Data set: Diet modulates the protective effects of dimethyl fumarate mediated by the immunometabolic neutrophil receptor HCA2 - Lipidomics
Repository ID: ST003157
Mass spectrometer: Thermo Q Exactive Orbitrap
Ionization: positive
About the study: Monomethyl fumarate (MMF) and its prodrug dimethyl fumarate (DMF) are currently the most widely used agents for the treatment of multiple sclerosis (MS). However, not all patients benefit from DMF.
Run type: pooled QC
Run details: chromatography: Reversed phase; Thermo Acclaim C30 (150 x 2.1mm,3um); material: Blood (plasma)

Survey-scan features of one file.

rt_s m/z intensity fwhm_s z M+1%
1320 1312.192 2.4e6 11 1 82
1320 1314.280 2.2e6 14 - -
1320 965.853 1.8e6 14 1 47
1320 939.836 1.6e6 11 - -
1320 913.821 1.4e6 9 1 43
1320 1936.772 1.3e6 9 1 160
1320 991.868 1.2e6 11 - -
1320 687.604 7.4e5 11 - -
1320 688.605 6.0e5 11 - -
1320 656.634 4.3e5 19 - -
1320 1296.160 3.9e5 11 - -
1320 1939.776 3.8e5 11 - -
1323 1287.182 1.5e6 9 1 49
1323 1012.928 1.1e6 14 1 68
1323 1353.226 3.3e5 19 - -
1326 948.899 2.7e6 13 1 63
1326 922.883 2.2e6 13 1 57
1326 974.914 1.5e6 16 1 68
1326 645.619 1.0e6 27 - -
1326 860.846 8.2e5 11 - -
1326 1000.930 7.8e5 13 1 67
1326 970.920 7.7e5 10 1 63
1326 834.830 7.0e5 16 1 49
1326 927.839 5.2e5 10 1 72
1326 886.863 3.3e5 11 - -
1326 839.787 3.3e5 10 - -
1326 808.814 3.2e5 10 - -
1326 901.863 2.5e5 12 - -
1326 383.333 1.2e5 34 - -
1329 892.875 4.0e6 9 1 63
1329 897.830 3.5e6 9 1 63
1329 918.890 2.7e6 16 1 64
1329 944.905 2.0e6 15 1 67
1329 620.609 1.5e6 10 - -
1329 949.861 1.2e6 12 1 68
1329 647.637 9.7e5 12 1 47
1329 953.855 6.3e5 10 1 67
1329 979.871 4.2e5 12 1 67
1329 875.849 3.5e5 7 1 72
1329 927.880 2.1e5 7 - -
1331 923.845 2.3e6 13 1 65
1331 871.814 2.0e6 7 1 58
1331 866.859 1.7e6 9 1 66
1331 621.621 1.4e6 12 1 45
1331 874.863 1.6e5 15 - -
1331 552.510 1.3e5 15 - -
1331 944.856 9.9e4 12 - -
1333 701.625 3.8e5 10 1 49
1335 967.872 1.2e6 12 1 65
1336 962.917 3.6e6 10 1 67
1336 988.933 2.9e6 12 1 69
1336 936.901 2.8e6 10 1 69
1336 1014.948 1.2e6 10 1 66
1336 993.888 9.2e5 12 1 66
1336 941.857 9.0e5 10 1 65
1336 1354.243 6.5e5 10 1 95
1336 1019.904 3.4e5 10 1 61
1336 1066.979 2.1e5 10 1 79
1336 1978.819 1.4e5 11 1 193
1336 822.831 1.1e5 8 1 63
1336 929.931 1.1e5 38 1 77
1337 1980.841 1.6e6 7 1 140
1337 675.609 1.1e6 7 1 46
1337 670.653 1.0e6 7 1 52
1337 1306.248 8.5e5 6 1 105
1337 1975.892 7.6e5 6 1 145
1337 1350.292 5.2e5 8 - -
1337 906.891 2.6e5 9 1 74
1337 911.847 2.2e5 9 1 67
1337 1953.816 2.2e5 7 - -
1337 1040.964 2.0e5 15 1 82
1337 2006.852 1.7e5 6 - -
1337 2008.863 1.7e5 6 - -
1337 1021.974 1.7e5 6 - -
1337 706.853 1.4e5 465 - -
1337 633.619 1.3e5 11 1 37
1337 1352.302 1.1e5 6 - -
1337 996.940 1.1e5 19 1 76
1337 958.923 1.0e5 9 1 89
1339 607.606 2.2e5 9 1 49
1339 885.831 2.0e5 9 1 60
1339 932.907 1.8e5 13 1 71
1339 880.878 1.8e5 9 1 71
1339 1348.197 1.4e5 13 1 78
1339 624.849 1.3e5 683 - -
1339 824.521 1.2e5 57 - -
1339 760.825 1.1e5 524 - -
1341 1263.196 1.2e6 8 1 94
1341 1002.949 5.1e5 12 1 68
1341 673.655 2.9e5 11 1 55
1341 1268.151 2.3e5 10 1 99
1341 888.881 1.9e5 11 1 66
1341 893.836 1.1e5 11 1 81
1342 950.918 1.0e6 12 1 65
1342 946.924 9.9e5 13 1 65
1342 976.933 9.2e5 12 1 68
1342 951.878 7.1e5 13 1 69
1342 981.889 3.0e5 11 1 70
1342 862.865 2.5e5 11 1 55
1342 1028.964 2.0e5 12 1 74
1342 867.821 1.8e5 11 1 49
1342 1007.905 1.7e5 14 1 68
1342 1343.246 1.5e5 12 1 60
1342 1080.999 1.1e5 8 1 75
1344 647.638 8.3e5 11 1 50
1344 972.939 4.1e5 16 1 72
1344 955.873 3.6e5 12 1 65
1345 925.863 1.5e6 10 1 64
1345 920.908 1.5e6 10 1 66
1345 977.893 2.6e5 14 1 74
1345 836.849 1.4e5 11 1 57
1345 1213.002 1.3e5 8 1 77
1345 903.881 1.1e5 8 1 85
1345 841.801 1.0e5 9 - -
1347 675.668 1.4e5 10 1 47
1348 621.623 1.2e6 10 1 44
1348 899.847 8.8e5 8 1 59
1348 894.892 6.9e5 8 1 64
1348 649.655 2.8e5 7 1 44
1348 1068.998 2.0e5 11 1 76
1348 896.774 9.9e4 18 1 74
1350 1016.966 6.8e5 11 1 66
1350 1042.982 3.1e5 11 1 86
1350 1021.922 2.3e5 13 1 74
1352 990.951 1.2e6 10 1 67
1352 995.906 4.3e5 10 1 65
1352 1095.014 3.1e5 8 1 82
1352 1047.936 1.3e5 11 1 72
1352 1099.970 1.2e5 8 1 76
1354 965.938 5.3e5 11 1 33
1354 969.891 3.0e5 12 1 70
1355 939.880 1.0e5 11 1 63
1358 1331.261 3.7e5 10 1 101
1358 1336.215 1.0e5 8 1 119
1359 1004.966 2.4e5 13 1 68
1359 1030.982 1.7e5 15 1 73
1359 1056.998 1.2e5 11 1 77
1361 1109.030 1.1e5 10 1 84
1361 885.904 1.0e5 60 - -
1362 978.950 2.8e5 14 1 62
1362 974.956 2.1e5 14 1 68
1362 979.910 1.7e5 14 1 67
1364 675.670 1.7e5 12 1 50
1365 953.895 4.0e5 9 1 65
1365 948.940 3.8e5 9 1 68
1367 1044.998 4.4e5 12 1 81
1367 1097.029 3.7e5 11 1 75
1367 649.655 3.1e5 11 1 41
1367 1049.954 1.8e5 12 1 82
1367 1101.985 1.5e5 11 1 77
1368 1071.013 3.6e5 12 1 73
1368 927.878 3.4e5 9 1 62
1368 922.923 2.5e5 9 1 70
1368 1075.968 1.6e5 11 1 72
1370 1018.982 4.1e5 11 1 79
1370 1123.045 3.0e5 9 1 82
1370 1023.937 1.8e5 11 1 80
1370 1128.000 1.3e5 9 1 74
1371 992.965 3.5e5 11 1 66
1371 997.920 1.5e5 9 1 63
1374 1059.012 1.5e5 10 1 78
1374 913.934 1.4e5 89 1 65
1376 1111.044 1.4e5 10 1 77
1377 1085.028 1.4e5 13 1 83
1377 1032.997 1.2e5 13 1 72
1384 1073.029 3.5e5 11 1 74
1384 1077.985 1.5e5 11 1 74
1384 981.925 1.2e5 10 1 72
1384 976.969 1.0e5 10 1 70
1386 1099.045 3.6e5 11 1 74
1386 1125.060 3.3e5 10 1 78
1386 1104.000 1.5e5 14 1 88
1386 1130.015 1.5e5 10 1 75
1387 1047.013 2.2e5 12 1 73
1387 955.909 1.0e5 9 1 72
1390 941.965 1.3e5 114 - -
1392 1020.997 3.3e5 10 1 70
1392 1025.952 1.4e5 10 1 75
1402 1127.076 2.0e5 13 1 85
1403 1132.031 1.1e5 12 1 77
1404 1101.060 2.4e5 12 1 79
1404 1106.016 1.3e5 10 1 81
1409 1075.044 1.0e5 13 1 68
1426 969.996 1.1e5 139 - -
1447 774.839 1.2e5 874 - -
1513 685.437 1.1e5 836 - -
1517 978.803 1.0e5 877 - -
1521 1501.423 1.1e5 9 1 106
1608 413.266 1.3e5 852 - -
2035 621.562 1.4e5 716 - -
2041 593.530 1.7e5 722 - -
2051 565.499 1.0e5 719 - -
2062 527.858 1.0e5 56 - -
2079 522.515 1.0e5 823 - -
2108 509.920 2.0e5 386 1 18
2108 495.904 1.7e5 16 1 21
2108 541.874 1.4e5 166 - -
2108 495.868 1.2e5 181 - -
2108 587.915 1.1e5 84 - -
2151 692.710 1.4e5 347 1 54
2152 548.558 1.6e5 389 - -
2155 720.741 1.0e5 324 - -
2160 493.499 2.2e5 390 - -
2163 550.546 1.0e5 765 - -
2168 581.588 1.7e5 377 - -
2175 665.682 1.0e5 308 - -
2179 525.525 1.9e5 396 - -
2182 636.647 2.6e5 347 1 48
2183 580.585 3.9e5 406 - -
2192 552.553 5.4e5 397 1 44
2192 524.522 4.6e5 413 - -
2192 608.616 3.3e5 369 1 47
2192 520.527 2.8e5 412 - -
2192 566.569 1.2e5 414 - -
2194 664.679 1.9e5 377 - -
2198 464.464 6.0e5 428 1 35
2198 492.496 5.4e5 426 - -
2198 538.538 1.5e5 416 - -
2198 521.530 1.1e5 370 - -
2203 852.853 9.3e5 11 1 15
2203 988.827 9.0e5 9 1 16
2203 920.840 8.8e5 9 1 14
2203 1056.815 8.7e5 9 1 16
2203 716.878 8.5e5 11 1 10
2203 702.862 8.4e5 11 1 11
2203 566.887 8.2e5 9 1 8
2203 648.890 8.1e5 9 1 9
2203 634.875 8.1e5 9 1 14
2203 784.865 8.1e5 9 1 10
2203 256.299 7.8e5 9 1 16
2203 906.824 7.6e5 9 - -
2203 770.849 7.6e5 11 1 11
2203 838.837 7.4e5 11 1 10
2203 580.903 7.3e5 9 1 10
2203 974.812 6.5e5 9 1 17
2203 1124.802 6.0e5 8 1 27
2203 512.916 5.5e5 11 1 10
2203 1042.798 5.4e5 9 1 20
2203 1192.789 5.3e5 8 1 30
2203 1002.843 4.7e5 9 1 19
2203 934.857 4.7e5 11 - -
2203 866.869 4.3e5 11 1 18
2203 1070.831 4.2e5 9 1 28
2203 1260.776 3.7e5 8 1 37
2203 1110.786 3.6e5 8 1 24
2203 798.881 3.5e5 11 - -
2203 730.893 3.2e5 11 - -
2203 1328.764 3.1e5 8 - -
2203 1178.773 3.1e5 9 1 20
2203 1206.808 2.8e5 8 - -
2203 594.919 2.8e5 11 - -
2203 1274.795 2.7e5 9 - -
2203 662.906 2.5e5 11 - -
2203 1090.807 2.4e5 8 - -
2203 1246.760 2.3e5 8 - -
2203 1396.751 2.3e5 8 - -
2203 954.833 2.2e5 8 - -
2203 510.506 2.2e5 223 - -
2203 458.944 2.2e5 11 - -
2203 886.846 2.1e5 9 - -
2203 1342.782 2.1e5 8 1 34
2203 526.931 2.1e5 11 - -
2203 1158.795 2.0e5 9 - -
2203 777.857 1.8e5 8 - -
2203 1022.822 1.8e5 9 - -
2203 482.474 1.7e5 9 1 36
2203 818.858 1.6e5 8 - -
2203 811.850 1.6e5 8 - -
2203 995.837 1.5e5 8 - -
2203 750.870 1.5e5 8 - -
2203 675.876 1.3e5 13 - -
2203 948.873 1.3e5 11 - -
2203 709.870 1.2e5 10 - -
2203 1084.849 1.2e5 11 - -
2203 927.849 1.2e5 9 - -
2206 430.913 6.8e5 11 - -
2206 498.900 6.5e5 11 1 9
2206 444.928 6.3e5 11 - -
2206 1138.820 3.4e5 9 1 28
2206 913.832 2.0e5 8 - -
2206 743.863 1.6e5 8 - -
2206 1314.745 1.4e5 9 - -
2206 880.885 1.4e5 11 - -
2206 362.925 1.2e5 11 - -
2206 371.101 1.2e5 14 1 22
2206 1016.862 1.0e5 11 - -
2208 411.093 1.9e5 11 1 35
2208 331.044 1.2e5 7 - -
2208 337.074 1.0e5 9 - -
2210 672.853 1.3e5 7 - -
2210 740.840 1.2e5 7 - -
2210 604.865 1.1e5 7 - -
2210 754.856 1.0e5 9 - -
2211 608.877 1.7e5 16 - -
2211 540.890 1.5e5 14 - -
2211 622.892 1.4e5 14 - -
2211 485.112 1.3e5 12 1 33
2211 389.975 1.1e5 27 - -
2211 962.830 1.0e5 13 - -
2211 758.868 1.0e5 8 - -
